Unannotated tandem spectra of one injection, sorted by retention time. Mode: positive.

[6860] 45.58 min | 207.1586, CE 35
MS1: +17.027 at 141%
88.978,21 101.037,3 132.965,51 145.001,42 150.993,100 189.088,8

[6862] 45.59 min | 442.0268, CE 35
163.037,18 269.248,52 287.200,37 309.319,29 311.267,25 340.930,15 342.091,20 354.169,18 367.778,100 379.324,33 383.118,23 395.934,18 400.914,21 408.765,11 411.069,24 419.365,21 423.318,98 424.988,63

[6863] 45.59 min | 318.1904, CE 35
155.079,9 167.176,8 169.028,34 182.990,11 215.032,6 219.044,5 220.101,5 236.147,6 236.991,9 251.024,5 254.993,27 262.078,16 264.837,8 272.007,26 273.040,28 274.926,7 276.880,12 283.134,38 297.122,12 300.220,89 301.161,100 309.865,9

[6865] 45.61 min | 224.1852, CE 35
178.000,4 182.990,71 200.886,4 207.027,100 208.079,12

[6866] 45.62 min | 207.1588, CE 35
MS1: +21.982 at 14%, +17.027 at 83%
88.891,22 133.025,49 144.974,32 150.978,100 165.999,4 189.148,7

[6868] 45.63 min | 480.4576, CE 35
171.130,6 172.920,11 210.077,8 291.068,10 292.185,6 334.699,9 347.155,8 363.167,7 375.918,6 382.467,6 384.849,8 395.256,7 416.904,13 421.429,13 433.714,8 437.168,7 438.874,7 444.171,15 452.516,11 459.987,8 462.383,100 463.289,26

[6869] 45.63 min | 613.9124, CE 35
323.366,27 357.237,42 410.357,31 553.400,100 560.857,36 567.601,21 577.625,77

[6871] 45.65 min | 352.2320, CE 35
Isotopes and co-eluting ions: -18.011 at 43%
111.123,7 112.992,15 120.968,12 123.042,17 131.006,14 151.914,6 179.009,12 203.154,6 215.087,7 226.142,5 248.798,6 254.927,7 283.113,6 288.360,14 289.005,28 308.065,7 311.013,26 316.393,7 317.081,9 330.269,9 334.241,100 335.289,10

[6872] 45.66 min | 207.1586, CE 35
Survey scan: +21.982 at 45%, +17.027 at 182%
88.983,21 107.061,4 133.069,54 145.050,36 151.045,100 189.145,12

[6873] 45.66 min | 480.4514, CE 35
164.061,12 180.897,10 184.859,22 213.791,17 239.217,10 251.062,17 266.804,22 331.123,26 337.229,20 349.425,21 351.865,13 421.201,37 423.306,18 427.040,33 434.017,54 435.169,18 439.856,9 444.924,15 462.120,100 462.983,29

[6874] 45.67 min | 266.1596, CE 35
101.008,3 192.142,4 205.988,9 207.056,3 220.033,4 221.009,4 238.886,4 248.179,48 249.076,100 251.043,26

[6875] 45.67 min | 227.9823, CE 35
121.072,3 169.070,5 182.176,4 186.921,100 191.068,6 209.120,13 210.134,19

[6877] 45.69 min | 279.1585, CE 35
149.057,25 166.806,4 204.756,100 221.203,4 233.249,4 235.066,5 243.161,4 261.242,12

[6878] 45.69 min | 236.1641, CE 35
151.057,9 165.986,100 221.071,3

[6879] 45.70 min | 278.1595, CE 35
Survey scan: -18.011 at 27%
101.021,6 101.978,3 122.929,4 124.992,9 186.830,7 188.097,4 201.255,11 204.093,15 218.149,12 222.247,11 232.180,14 234.890,15 241.218,7 247.032,11 248.099,9 250.224,5 259.917,100 260.983,42

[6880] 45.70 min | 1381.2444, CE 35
1361.701,100

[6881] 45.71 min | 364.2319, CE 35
108.863,11 123.055,50 130.966,19 161.146,16 165.021,14 169.041,56 211.052,28 223.228,28 239.780,23 240.928,100 251.078,27 260.975,24 276.752,10 282.333,17 282.976,13 301.001,80 317.930,26 319.152,14 346.120,77 346.773,26 347.375,13 355.049,16

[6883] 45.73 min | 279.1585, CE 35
148.970,26 166.961,8 201.088,3 204.187,16 204.951,100 221.187,4 233.062,7 261.181,15

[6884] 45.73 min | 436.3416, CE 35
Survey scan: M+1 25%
369.134,3 390.482,27 391.104,100 418.298,7

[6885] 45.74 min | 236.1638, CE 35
151.076,10 165.956,100 221.080,3

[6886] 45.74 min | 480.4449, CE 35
153.100,35 168.981,46 187.208,17 195.243,14 215.128,21 222.972,19 309.157,28 330.391,11 339.269,43 365.100,24 374.761,64 378.438,27 393.062,43 416.859,51 435.756,37 436.363,16 461.762,100 462.529,36 471.532,56

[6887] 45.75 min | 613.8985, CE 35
298.287,42 356.950,50 497.107,83 542.233,83 568.576,65 585.948,42 595.629,31 596.239,100

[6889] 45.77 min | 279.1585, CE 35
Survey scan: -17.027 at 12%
148.980,29 167.085,8 204.994,100 221.136,7 261.183,10

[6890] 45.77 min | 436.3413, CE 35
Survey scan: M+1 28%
390.317,6 390.978,100

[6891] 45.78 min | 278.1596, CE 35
98.853,8 115.086,18 165.941,6 200.958,7 202.204,9 203.972,40 214.877,21 217.993,7 223.154,6 230.833,8 232.077,11 232.821,6 235.094,22 236.228,58 236.987,36 242.798,45 249.936,22 256.064,10 257.999,6 260.092,100 261.004,17 264.961,8

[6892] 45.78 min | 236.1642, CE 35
151.019,9 165.965,100 221.250,4

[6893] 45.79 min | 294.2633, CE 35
100.970,4 121.142,4 122.944,7 230.675,16 248.406,10 249.144,100 276.006,8 276.946,5

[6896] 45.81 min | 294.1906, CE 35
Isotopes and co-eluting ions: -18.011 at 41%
100.990,4 123.041,8 172.801,3 181.121,5 230.735,25 249.054,100 252.919,4 276.054,16 276.926,4

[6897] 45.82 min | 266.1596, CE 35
135.054,3 220.028,3 225.018,3 230.164,6 230.848,6 238.147,4 248.226,37 249.128,100 251.024,18

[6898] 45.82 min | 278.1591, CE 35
101.062,8 114.984,5 124.931,11 169.013,9 186.957,10 201.060,13 204.051,10 208.164,4 218.203,11 232.196,12 232.987,4 234.162,6 235.036,5 236.154,23 237.184,24 242.250,20 242.922,22 250.096,10 260.038,100 261.162,10 263.053,8 271.836,15

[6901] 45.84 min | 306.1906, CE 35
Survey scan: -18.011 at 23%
97.009,16 100.984,6 108.993,11 123.166,7 126.964,10 151.067,7 169.040,16 185.164,12 186.873,59 214.993,34 228.287,7 242.905,58 260.086,35 261.006,17 264.952,35 269.970,8 270.803,13 275.945,10 277.981,9 288.048,78 289.056,100 291.143,11

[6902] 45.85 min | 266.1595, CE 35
83.011,3 92.952,3 94.875,3 97.071,8 100.057,5 121.098,3 135.029,8 178.170,6 184.054,3 220.138,8 224.837,18 230.840,19 248.198,40 249.133,100 250.953,21

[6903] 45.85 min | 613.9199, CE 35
191.140,22 333.312,41 358.396,18 365.424,27 401.046,32 508.194,32 513.674,19 517.991,38 543.460,13 547.885,26 549.154,11 566.990,16 578.011,10 580.017,14 593.794,16 595.341,100

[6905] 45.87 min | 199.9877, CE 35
158.933,100

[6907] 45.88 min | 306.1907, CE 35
97.101,12 113.124,9 124.960,12 143.080,15 169.046,21 172.944,5 183.034,7 186.909,94 206.028,9 214.992,16 219.044,8 221.962,6 243.202,20 257.015,7 261.123,29 262.900,7 264.030,7 264.975,36 285.060,8 285.973,14 287.077,6 289.176,100

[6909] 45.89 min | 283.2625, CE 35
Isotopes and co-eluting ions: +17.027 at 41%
92.952,6 95.044,20 96.994,7 109.048,23 121.027,15 122.911,10 135.145,11 141.046,6 149.163,22 151.141,11 155.198,7 163.202,7 165.116,5 169.132,7 177.192,11 191.065,9 209.177,9 241.166,15 247.173,49 253.270,5 265.091,100 266.923,9

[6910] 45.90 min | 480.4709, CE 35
169.006,28 173.176,28 182.927,19 227.211,30 267.256,25 268.028,21 281.189,75 283.007,19 284.839,16 299.181,27 332.168,18 355.040,54 395.947,53 399.009,16 417.053,68 420.858,22 426.988,22 435.851,26 438.678,16 443.952,67 461.706,68 463.180,100

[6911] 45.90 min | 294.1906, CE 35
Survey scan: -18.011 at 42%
100.946,3 123.102,7 230.214,6 231.012,11 249.175,100 276.137,16

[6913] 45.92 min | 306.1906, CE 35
110.967,5 114.944,7 148.997,5 151.974,4 169.022,17 171.023,5 171.941,4 179.145,3 185.060,11 186.831,38 197.149,7 206.101,3 207.091,3 214.950,27 228.827,14 243.113,31 250.052,5 265.077,29 271.211,4 274.822,3 288.086,56 288.980,100

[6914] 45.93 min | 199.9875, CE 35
82.941,4 97.109,3 158.980,100 181.043,4 181.964,7

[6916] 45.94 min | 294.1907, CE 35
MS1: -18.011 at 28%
100.967,4 122.953,6 173.114,3 180.979,6 230.867,22 249.000,100 252.916,6 276.116,8 277.031,4

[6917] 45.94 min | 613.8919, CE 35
265.100,42 285.051,87 461.656,39 467.909,74 507.823,56 525.789,100 550.052,65 553.836,55 576.005,76 595.176,96

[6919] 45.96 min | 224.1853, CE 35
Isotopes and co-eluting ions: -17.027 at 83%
182.798,72 200.832,4 207.065,100 208.086,12

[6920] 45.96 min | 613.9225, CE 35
314.235,100 355.019,29 357.970,29 359.350,50 391.326,34 434.510,36 485.395,32 499.326,48 511.106,62 512.202,67 516.251,32 526.874,25 554.411,54 567.724,66 571.856,55 579.372,51 596.002,57

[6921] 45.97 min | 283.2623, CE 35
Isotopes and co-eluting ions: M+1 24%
95.021,18 108.953,15 111.006,7 121.053,10 123.025,11 135.038,18 137.130,4 149.010,21 155.027,4 163.109,9 165.161,10 177.018,6 185.108,4 195.099,5 209.106,10 225.055,8 236.915,8 241.133,5 247.253,49 250.957,4 265.158,100 266.959,5

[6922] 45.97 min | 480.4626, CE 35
224.124,13 233.210,12 251.807,24 275.268,32 279.114,12 349.689,100 363.340,17 395.267,12 417.144,13 418.417,12 420.707,16 423.668,11 438.876,15 451.401,21 453.019,31 460.323,22 461.351,18 463.305,37 464.016,16 465.356,10 466.013,68

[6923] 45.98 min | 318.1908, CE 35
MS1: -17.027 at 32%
99.038,5 141.058,11 169.147,21 172.073,4 178.991,7 182.960,6 199.050,13 213.253,9 219.209,4 237.127,7 254.990,20 258.083,10 262.087,6 265.229,13 273.118,49 277.024,18 282.170,9 283.086,37 294.885,4 300.122,100 301.086,53

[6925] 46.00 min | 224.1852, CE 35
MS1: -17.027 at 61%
177.984,3 182.905,77 200.874,4 207.001,100 208.016,11

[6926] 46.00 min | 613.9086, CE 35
349.092,49 358.938,97 385.058,29 401.777,41 526.203,61 529.195,72 539.412,100 549.702,41 595.445,93 596.187,61

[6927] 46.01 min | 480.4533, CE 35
157.044,43 181.210,39 222.887,44 267.038,60 270.330,21 308.047,25 310.878,24 396.884,19 399.212,35 406.729,59 421.273,70 423.277,51 435.107,86 437.052,18 439.962,79 445.172,56 452.351,35 460.684,51 462.103,67 463.010,74 466.482,41 467.395,100

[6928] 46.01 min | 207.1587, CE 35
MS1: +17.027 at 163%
88.990,18 133.020,47 145.103,28 150.972,100 161.061,3 189.080,15

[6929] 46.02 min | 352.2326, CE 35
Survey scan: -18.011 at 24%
113.058,8 123.047,11 125.125,14 131.089,8 137.088,4 170.986,9 203.008,5 233.161,10 238.951,6 241.799,8 270.903,13 280.950,6 282.321,6 293.239,6 302.786,7 306.111,6 308.040,6 316.340,9 317.247,5 328.882,4 334.216,100 335.245,15

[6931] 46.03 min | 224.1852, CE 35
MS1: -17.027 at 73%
182.925,76 200.793,5 207.045,100 208.002,15

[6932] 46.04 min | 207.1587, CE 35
88.975,24 133.039,46 145.059,28 151.100,100 189.143,10

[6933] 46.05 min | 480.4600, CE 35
178.934,12 246.091,8 266.759,10 316.728,10 379.430,6 391.861,15 399.375,7 401.195,4 409.061,24 417.272,12 418.188,11 419.103,13 422.050,8 434.430,21 439.040,20 439.805,21 444.064,52 444.821,14 461.454,31 462.197,100 462.936,8

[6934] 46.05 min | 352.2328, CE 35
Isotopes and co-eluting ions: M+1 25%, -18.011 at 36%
112.995,11 115.066,13 122.908,21 139.152,8 141.062,29 214.802,15 231.982,6 249.144,5 254.966,7 270.794,6 278.282,9 287.087,14 288.698,52 294.083,7 305.931,8 309.120,7 311.298,16 316.099,7 316.884,23 323.985,11 330.394,10 334.192,100

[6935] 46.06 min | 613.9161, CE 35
320.271,17 341.038,24 469.476,62 488.301,52 535.317,100 555.508,60 577.660,28 595.290,73 602.978,46

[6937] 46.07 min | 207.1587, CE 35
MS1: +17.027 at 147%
88.958,17 133.057,54 145.027,28 150.965,100 189.067,8

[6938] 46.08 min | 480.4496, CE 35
141.025,17 326.071,69 336.305,19 360.280,43 372.877,53 378.350,22 381.332,35 398.966,86 401.822,19 406.925,19 410.451,23 423.222,18 433.404,53 434.127,48 435.109,21 437.024,22 439.017,57 439.856,26 444.696,55 452.230,28 462.236,100 463.166,50

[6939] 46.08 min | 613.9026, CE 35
184.201,37 356.088,42 357.212,12 457.134,35 463.062,53 515.068,12 531.699,16 541.338,29 555.143,10 568.240,100 578.846,26 585.400,49 595.261,29 596.681,68

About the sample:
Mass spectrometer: LTQ-FT (Thermo Fisher Scientific)
Sample: blank or medium control
Dataset: LC-MS analysis of parsley
